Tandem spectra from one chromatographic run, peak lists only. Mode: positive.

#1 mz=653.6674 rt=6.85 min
M/Z	height
276.996	0.10
277.178	0.11
279.184	0.11
279.230	0.08
282.278	0.08
283.147	0.08
284.906	0.12
295.220	0.09
302.979	0.09
310.309	0.19
311.308	0.18
313.184	0.08
314.797	0.09
324.222	0.09
326.687	0.10
327.336	1.00
327.393	0.12
328.338	0.18
328.857	0.09
330.373	0.09
337.236	0.08
337.927	0.09
338.973	0.11
377.144	0.09
382.253	0.09
391.310	0.10
397.793	0.10
410.811	0.11
437.108	0.12
437.316	0.08
492.913	0.08
501.063	0.11
510.706	0.12
595.312	0.08
625.055	0.08
651.423	0.10

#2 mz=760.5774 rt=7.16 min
M/Z	height
133.087	0.15
136.122	0.10
142.945	0.12
144.064	0.09
146.982	0.09
161.984	0.11
164.917	0.13
184.073	1.00
189.085	0.11
200.069	0.12
204.084	0.15
206.194	0.10
237.091	0.09
276.348	0.11
307.211	0.10
313.142	0.18
319.224	0.09
329.102	0.18
330.062	0.09
375.004	0.09
394.253	0.11
399.146	0.12
409.184	0.09
421.245	0.17
422.230	0.11
440.785	0.10
460.055	0.11
486.973	0.10
487.302	0.10
495.047	0.10
540.788	0.13
543.162	0.10
577.502	0.09
578.501	0.11
591.545	0.09
667.645	0.10

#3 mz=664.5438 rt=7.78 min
M/Z	height
73.065	0.12
97.038	0.14
213.011	0.12
223.164	0.13
229.034	0.12
230.146	0.13
235.175	0.13
264.263	0.12
287.706	0.16
293.225	0.12
295.155	0.14
312.962	0.12
313.211	0.13
319.222	0.13
320.240	0.15
321.124	0.14
321.202	0.13
321.244	0.49
322.232	0.13
327.225	0.12
339.103	0.12
341.204	0.13
347.234	0.13
356.897	0.12
363.207	0.14
363.291	0.15
364.258	0.14
366.254	0.14
366.294	1.00
367.249	0.13
367.305	0.19
368.286	0.16
392.238	0.13
433.126	0.13
467.064	0.13
661.372	0.12

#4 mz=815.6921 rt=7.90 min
M/Z	height
153.061	0.07
183.205	0.06
183.822	0.06
184.073	1.00
185.071	0.11
186.084	0.13
195.093	0.05
272.019	0.06
283.260	0.06
301.051	0.06
304.271	0.06
311.259	0.08
352.275	0.07
369.191	0.08
390.343	0.06
407.300	0.08
444.217	0.07
474.833	0.06
504.293	0.08
543.157	0.06
545.053	0.06
569.343	0.07
575.301	0.06
605.627	0.06
631.571	0.06
633.560	0.06
633.636	0.06
637.404	0.07
645.181	0.06
666.397	0.06
675.642	0.08
676.649	0.06
706.019	0.07
754.588	0.07
794.628	0.07
815.697	0.09

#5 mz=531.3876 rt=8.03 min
M/Z	height
120.966	0.11
129.098	0.20
135.009	0.11
135.115	0.13
136.076	0.11
137.133	0.13
161.135	0.13
164.932	0.12
179.146	0.14
191.096	0.13
204.124	0.13
227.128	0.11
249.137	0.10
271.168	0.12
278.102	0.12
279.157	0.14
289.240	0.10
291.233	0.13
293.204	0.10
293.232	0.17
302.128	0.12
303.232	0.10
325.129	0.10
335.259	0.17
345.241	0.11
361.229	0.10
389.205	0.13
395.236	0.10
444.113	0.15
475.280	0.11
486.289	0.10
487.333	0.16
487.513	0.15
491.114	0.10
529.336	0.12
531.385	1.00

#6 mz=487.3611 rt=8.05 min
M/Z	height
95.084	0.11
101.088	0.09
117.069	0.10
118.082	0.12
154.936	0.11
161.136	0.10
162.996	0.15
164.917	0.11
177.051	0.16
202.973	0.10
214.992	0.12
222.035	0.10
225.126	0.11
237.153	0.14
255.284	0.13
262.158	0.15
280.261	0.11
285.181	0.14
287.283	0.12
291.133	0.10
291.232	0.17
301.169	0.13
301.297	0.11
362.300	0.12
367.662	0.09
371.188	0.11
374.289	0.10
395.252	0.13
413.219	0.10
427.359	0.10
439.159	0.10
443.297	0.10
470.405	0.14
478.853	0.11
484.341	0.12
487.360	1.00

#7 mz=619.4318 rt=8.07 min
M/Z	height
93.091	0.54
131.072	0.56
143.085	0.49
147.079	0.50
149.067	0.58
205.112	0.75
219.062	0.53
247.211	0.50
249.140	0.56
271.014	0.66
291.132	0.55
291.187	0.61
291.234	0.65
292.237	0.55
293.219	1.00
296.078	0.50
301.141	0.47
319.224	0.47
321.220	0.48
321.245	0.91
322.245	0.50
323.224	0.47
327.157	0.74
339.291	0.60
349.226	0.56
350.274	0.61
360.266	0.63
365.234	0.55
367.257	0.59
380.300	0.55
393.251	0.48
393.991	0.53
503.213	0.53
538.161	0.52
540.002	0.73
599.426	0.55

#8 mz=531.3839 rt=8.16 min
M/Z	height
86.100	0.11
133.085	0.11
133.112	0.10
147.086	0.10
160.959	0.12
163.112	0.10
164.932	0.10
165.086	0.10
175.144	0.11
195.001	0.19
209.120	0.13
228.097	0.10
237.100	0.14
244.130	0.12
262.177	0.10
263.250	0.12
278.228	0.14
280.061	0.17
292.263	0.10
301.096	0.11
301.131	0.10
302.146	0.13
307.222	0.11
321.239	0.21
326.223	0.10
333.244	0.12
368.661	0.10
369.335	0.18
378.233	0.13
394.292	0.11
441.257	0.14
454.207	0.14
489.292	0.14
521.757	0.12
529.806	0.10
531.386	1.00

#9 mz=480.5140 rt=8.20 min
M/Z	height
89.058	0.13
102.092	0.10
106.052	0.14
122.106	0.11
125.004	0.10
131.070	0.15
133.085	0.12
135.062	0.10
140.067	0.11
168.033	0.13
168.085	0.10
177.122	0.14
178.111	0.11
180.894	0.10
191.058	0.10
194.173	0.10
211.150	0.10
225.117	0.13
230.252	0.11
231.059	0.15
242.283	0.12
254.282	0.15
256.142	0.15
256.260	0.12
283.120	0.11
286.303	0.11
309.201	0.11
311.024	0.17
319.942	0.11
344.237	0.10
346.261	0.13
363.170	0.12
386.989	0.10
398.234	0.13
441.140	0.11
480.511	1.00

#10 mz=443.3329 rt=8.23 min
M/Z	height
94.064	0.20
95.081	0.14
107.068	0.15
109.099	0.14
139.036	0.11
147.112	0.16
151.149	0.16
159.111	0.14
160.946	0.13
163.099	0.12
165.052	0.14
173.111	0.17
184.073	0.14
188.017	0.11
196.919	0.13
203.174	0.19
206.031	0.12
220.190	0.16
229.056	0.11
245.178	0.15
247.052	0.12
249.247	0.14
282.067	0.13
286.313	0.11
309.169	0.13
333.287	0.14
345.289	0.12
357.209	0.11
362.068	0.14
365.192	0.11
385.063	0.15
416.056	0.10
417.314	0.16
425.442	0.11
441.282	0.15
443.334	1.00

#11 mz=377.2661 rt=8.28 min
M/Z	height
91.056	0.17
95.088	0.17
124.998	0.15
133.108	0.18
134.926	0.13
136.094	0.16
146.106	0.15
156.004	0.13
159.068	0.54
172.074	1.00
173.084	0.16
173.111	0.20
184.073	0.14
186.095	0.25
201.111	0.14
213.081	0.14
213.125	0.14
219.174	0.18
228.133	0.16
246.153	0.13
247.040	0.13
254.151	0.16
255.233	0.16
256.180	0.16
268.155	0.14
270.185	0.19
277.125	0.13
282.181	0.43
282.231	0.14
294.193	0.15
296.194	0.18
299.161	0.15
305.253	0.17
321.184	0.19
324.230	0.14
375.351	0.14

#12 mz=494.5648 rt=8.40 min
M/Z	height
111.047	0.12
115.086	0.06
122.099	0.09
123.982	0.07
135.083	0.07
140.068	0.08
149.089	0.07
161.085	0.06
166.129	0.06
184.070	0.06
192.134	0.07
197.055	0.07
211.824	0.06
221.182	0.07
248.955	0.07
249.109	0.07
251.165	0.07
257.237	0.06
266.887	0.06
287.030	0.08
316.750	0.06
324.295	0.08
326.019	0.07
329.044	0.08
337.116	0.07
370.977	0.06
373.197	0.08
408.023	0.06
414.339	0.08
453.245	0.08
457.249	0.06
474.305	0.08
480.154	0.07
492.323	0.11
492.935	0.07
494.564	1.00

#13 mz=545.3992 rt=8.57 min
M/Z	height
89.069	0.10
101.070	0.12
107.058	0.13
131.091	0.16
184.074	0.18
190.045	0.14
207.077	0.11
220.016	0.10
222.215	0.13
228.172	0.14
229.113	0.11
233.114	0.11
241.071	0.13
241.905	0.12
255.068	0.10
265.172	0.10
277.204	0.11
278.931	0.11
299.103	0.11
319.257	0.10
321.231	0.11
332.265	0.10
339.210	0.15
353.837	0.11
359.268	0.11
410.980	0.10
438.372	0.15
474.998	0.11
486.083	0.13
498.001	0.10
502.817	0.12
503.340	0.10
503.495	0.11
504.293	0.20
543.431	0.17
545.401	1.00

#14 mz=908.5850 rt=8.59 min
M/Z	height
145.049	0.10
162.077	0.30
263.163	0.13
265.101	0.11
283.033	0.09
302.809	0.11
309.963	0.11
311.260	0.22
314.275	0.10
320.818	0.11
329.253	0.10
339.291	0.12
347.249	0.10
356.063	0.12
356.185	0.12
372.357	0.10
386.188	0.10
417.119	0.09
420.072	0.09
437.262	0.11
467.280	0.11
473.258	0.11
493.301	0.18
518.117	0.09
575.502	1.00
576.501	0.43
577.506	0.18
578.508	0.11
579.888	0.10
583.445	0.12
655.564	0.10
747.524	0.11
755.217	0.09
757.453	0.10
905.524	0.10
908.579	0.25

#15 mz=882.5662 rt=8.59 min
M/Z	height
127.042	0.16
142.159	0.16
162.075	0.50
163.077	0.14
184.079	0.14
204.096	0.15
270.331	0.14
283.020	0.21
285.305	0.16
311.258	0.27
312.168	0.14
313.271	0.16
319.264	0.13
349.230	0.21
356.065	0.15
393.255	0.13
402.114	0.16
406.294	0.14
443.322	0.15
472.126	0.15
480.028	0.16
486.145	0.16
498.205	0.18
521.512	0.16
542.370	0.17
546.382	0.15
549.486	1.00
549.579	0.14
549.629	0.15
550.486	0.32
551.501	0.21
600.161	0.13
605.544	0.18
612.998	0.14
629.341	0.18
835.662	0.16

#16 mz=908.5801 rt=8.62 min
M/Z	height
135.117	0.09
136.150	0.11
142.947	0.09
162.075	0.37
177.115	0.11
204.099	0.09
228.758	0.09
251.194	0.11
262.055	0.09
264.271	0.10
265.247	0.08
288.189	0.08
297.304	0.11
305.964	0.13
311.251	0.16
334.082	0.08
337.262	0.09
340.302	0.16
356.072	0.09
411.903	0.09
483.379	0.09
489.785	0.09
495.830	0.10
565.296	0.08
571.019	0.08
575.504	1.00
575.622	0.09
576.497	0.43
577.517	0.17
631.587	0.12
647.472	0.09
683.704	0.09
744.467	0.09
809.541	0.08
866.067	0.09
908.594	0.09

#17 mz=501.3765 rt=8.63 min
M/Z	height
84.085	0.10
124.110	0.11
155.010	0.08
169.197	0.08
180.894	0.08
184.022	0.11
190.989	0.10
194.963	0.09
199.067	0.12
209.076	0.08
227.105	0.11
231.133	0.15
245.172	0.10
254.938	0.08
260.166	0.13
264.154	0.09
275.173	0.09
307.260	0.08
313.082	0.14
321.213	0.10
354.360	0.10
361.275	0.08
369.268	0.12
382.902	0.08
384.132	0.11
387.243	0.08
406.219	0.08
435.427	0.08
455.281	0.11
465.168	0.10
473.354	0.08
497.527	0.10
498.414	0.08
499.347	0.10
499.729	0.08
501.374	1.00

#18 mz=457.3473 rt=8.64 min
M/Z	height
81.074	0.09
89.054	0.08
95.081	0.08
111.118	0.07
121.062	0.07
132.986	0.08
140.993	0.06
144.999	0.08
147.117	0.07
169.164	0.07
173.132	0.08
174.148	0.09
178.126	0.08
182.091	0.09
193.160	0.08
203.069	0.07
203.100	0.07
220.140	0.08
225.218	0.07
238.231	0.08
253.986	0.10
255.284	0.07
274.162	0.08
277.168	0.06
300.159	0.06
321.024	0.07
321.252	0.11
332.156	0.08
336.328	0.06
352.358	0.10
352.402	0.08
415.275	0.08
417.335	0.07
436.489	0.06
454.490	0.07
457.348	1.00

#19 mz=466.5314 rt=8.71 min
M/Z	height
119.089	0.10
126.096	0.09
131.081	0.09
142.995	0.11
144.078	0.10
148.950	0.09
149.937	0.10
155.045	0.16
163.079	0.09
174.981	0.08
176.015	0.13
176.913	0.10
179.106	0.16
180.135	0.10
185.004	0.08
242.286	0.10
254.230	0.08
257.124	0.13
265.230	0.09
269.158	0.11
269.305	0.11
279.167	0.11
281.153	0.11
299.119	0.11
320.305	0.10
348.153	0.09
356.312	0.09
385.254	0.12
389.374	0.10
392.317	0.09
400.183	0.11
463.356	0.12
464.195	0.12
464.298	0.10
464.525	0.09
466.535	1.00

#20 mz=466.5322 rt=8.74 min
M/Z	height
106.879	0.11
107.033	0.13
140.067	0.19
145.101	0.10
149.030	0.16
161.130	0.14
164.935	0.13
169.099	0.12
194.086	0.10
204.934	0.11
217.156	0.11
217.197	0.11
219.032	0.11
220.042	0.10
223.093	0.13
226.179	0.12
231.048	0.10
253.229	0.10
268.288	0.11
278.151	0.14
306.247	0.12
307.361	0.12
319.135	0.10
329.210	0.12
333.167	0.11
335.879	0.12
367.093	0.11
375.215	0.12
396.252	0.10
406.939	0.10
407.088	0.10
410.971	0.12
423.231	0.11
433.259	0.11
464.422	0.10
466.535	1.00

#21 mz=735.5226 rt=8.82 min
M/Z	height
85.100	0.03
86.095	0.04
89.056	0.03
104.105	0.07
126.006	0.04
138.059	0.04
143.085	0.03
149.969	0.04
177.114	0.03
184.074	1.00
184.108	0.03
185.076	0.11
186.077	0.03
195.143	0.04
217.148	0.03
221.137	0.04
247.140	0.04
260.160	0.05
261.103	0.03
264.267	0.04
287.158	0.03
330.163	0.04
355.280	0.09
364.330	0.04
394.329	0.04
395.300	0.04
413.155	0.04
446.366	0.03
477.319	0.04
538.840	0.04
591.500	0.04
599.509	0.07
713.584	0.04
731.616	0.04
732.622	0.04
735.523	0.70

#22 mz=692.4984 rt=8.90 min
M/Z	height
86.095	0.24
155.052	0.23
171.145	0.21
184.075	1.00
184.891	0.21
201.181	0.22
204.087	0.29
219.094	0.28
265.949	0.20
282.167	0.21
283.187	0.21
298.948	0.25
309.158	0.22
311.291	0.26
324.112	0.20
324.212	0.22
335.217	0.28
335.268	0.22
351.246	0.27
351.932	0.26
361.278	0.20
366.283	0.24
367.170	0.22
375.281	0.21
377.263	0.20
395.218	0.20
429.849	0.29
430.715	0.26
437.286	0.24
481.183	0.24
522.152	0.21
647.567	0.23
688.483	0.25
689.224	0.21
690.843	0.24
692.500	0.55

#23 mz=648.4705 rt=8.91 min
M/Z	height
96.079	0.15
104.116	0.21
105.066	0.14
135.120	0.15
147.120	0.15
165.109	0.13
167.032	0.13
188.075	0.13
190.125	0.14
264.267	0.48
265.282	0.18
275.104	0.12
275.259	0.13
282.296	0.12
293.168	0.14
305.253	0.17
317.207	0.13
322.265	0.15
323.254	0.15
335.253	0.22
341.205	0.13
350.234	0.13
350.290	0.16
351.254	0.16
395.292	0.14
406.230	0.12
420.227	0.14
483.331	0.14
505.397	0.19
531.533	0.16
574.768	0.14
605.295	0.14
615.634	0.18
621.403	0.13
645.546	0.15
648.472	1.00

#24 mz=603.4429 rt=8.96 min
M/Z	height
97.101	0.12
135.117	0.10
165.106	0.09
184.078	0.09
207.123	0.09
208.004	0.12
209.058	0.08
210.988	0.10
218.107	0.09
219.174	0.09
243.038	0.09
279.157	0.10
298.113	0.10
305.252	0.09
307.184	0.10
309.136	0.11
312.014	0.09
333.269	0.10
336.087	0.09
338.092	0.08
350.308	0.09
369.356	0.08
376.322	0.08
386.278	0.08
426.328	0.11
429.268	0.08
448.215	0.08
458.432	0.12
473.366	0.08
507.280	0.10
527.348	0.11
540.543	0.09
563.445	0.08
569.296	0.09
601.428	0.08
603.443	1.00

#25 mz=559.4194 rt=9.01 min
M/Z	height
95.083	0.07
181.177	0.12
184.078	0.08
191.069	0.09
203.965	0.07
223.111	0.09
233.002	0.07
250.067	0.07
251.042	0.07
251.156	0.06
265.140	0.08
272.994	0.06
285.936	0.06
296.157	0.06
302.201	0.06
305.225	0.07
315.235	0.06
324.205	0.06
327.219	0.06
350.137	0.08
350.286	0.06
351.202	0.06
355.176	0.08
357.060	0.08
357.131	0.08
361.196	0.08
361.275	0.07
415.165	0.07
425.730	0.10
438.368	0.06
457.224	0.08
489.992	0.06
518.332	0.07
521.249	0.07
557.439	0.08
559.420	1.00

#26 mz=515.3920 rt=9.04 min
M/Z	height
58.962	0.08
89.071	0.06
93.068	0.06
124.084	0.06
147.113	0.07
155.060	0.07
161.131	0.06
164.147	0.09
208.122	0.07
221.026	0.07
226.075	0.08
227.063	0.08
249.144	0.06
257.250	0.06
277.167	0.06
290.346	0.09
302.108	0.08
306.668	0.07
316.065	0.06
341.267	0.06
343.857	0.06
345.101	0.06
349.331	0.06
380.715	0.06
384.319	0.07
399.293	0.06
400.108	0.06
425.229	0.06
425.713	0.06
436.813	0.06
441.796	0.06
471.172	0.06
512.554	0.05
513.376	0.07
513.451	0.07
515.391	1.00

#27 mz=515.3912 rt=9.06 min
M/Z	height
81.031	0.08
95.086	0.12
99.044	0.08
156.034	0.08
163.092	0.09
166.132	0.07
167.143	0.09
187.092	0.09
199.064	0.10
199.098	0.08
201.164	0.08
202.167	0.07
209.078	0.09
209.188	0.07
239.235	0.08
257.072	0.09
257.250	0.10
258.252	0.09
259.141	0.08
260.169	0.09
275.255	0.07
289.233	0.09
294.101	0.09
312.147	0.08
316.284	0.10
347.690	0.09
359.222	0.09
391.294	0.07
399.341	0.08
404.370	0.09
415.372	0.08
447.824	0.07
451.331	0.09
470.327	0.08
470.387	0.08
515.392	1.00

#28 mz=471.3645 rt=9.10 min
M/Z	height
95.081	0.11
114.088	0.11
115.962	0.10
123.122	0.10
135.044	0.07
137.135	0.12
142.938	0.10
155.080	0.10
191.105	0.08
191.176	0.09
193.202	0.08
204.150	0.08
205.122	0.09
207.069	0.09
218.983	0.10
223.001	0.08
226.222	0.12
259.083	0.10
267.128	0.10
283.177	0.08
313.265	0.07
317.958	0.09
320.060	0.08
330.911	0.08
344.182	0.07
348.963	0.08
349.241	0.09
364.072	0.09
383.377	0.09
424.308	0.08
425.324	0.08
427.316	0.09
451.255	0.08
468.276	0.11
469.507	0.09
471.363	1.00

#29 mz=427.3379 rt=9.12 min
M/Z	height
65.942	0.07
93.068	0.08
100.968	0.10
109.105	0.08
120.067	0.08
121.104	0.07
122.090	0.07
125.104	0.07
137.142	0.07
145.018	0.06
147.125	0.06
150.010	0.09
151.086	0.08
167.140	0.07
177.125	0.08
184.075	0.16
186.096	0.06
187.032	0.06
203.157	0.06
231.100	0.07
263.140	0.09
267.280	0.06
273.182	0.07
301.133	0.07
305.142	0.06
305.906	0.07
314.004	0.07
322.115	0.09
324.326	0.29
324.395	0.08
325.328	0.12
326.317	0.06
327.320	0.08
425.275	0.09
425.326	0.06
427.338	1.00

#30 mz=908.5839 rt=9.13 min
M/Z	height
137.131	0.09
162.076	0.22
163.077	0.11
184.072	0.08
237.217	0.08
259.173	0.10
299.127	0.08
305.992	0.08
311.256	0.12
312.259	0.14
330.109	0.14
334.083	0.08
339.285	0.08
343.279	0.09
411.238	0.08
487.160	0.08
495.579	0.08
497.988	0.08
513.369	0.09
540.248	0.09
575.504	1.00
576.510	0.49
577.500	0.15
593.344	0.08
630.269	0.10
682.480	0.10
706.617	0.11
737.585	0.10
775.498	0.08
806.535	0.09
820.505	0.08
828.650	0.08
832.517	0.08
837.693	0.09
899.005	0.10
908.593	0.15

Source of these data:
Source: Pseudomonas aeruginosa
Acquired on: maXis
Study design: Pseudomonas aeruginosa strains were grown as cultures with or without bicarbonate, and the agar medium was sampled at positions through its depth and width (3D sectioning) for metabolomics. The design compares several strains (PAO1, PA14, and two cystic fibrosis isolates) with and without bicarbonate, along with medium controls.
Strain: PACF09
Treatment: no bicarbonate (control)
Study: Bicarbonate and Pseudomonas 3D
Keywords: 3D Microbial culture
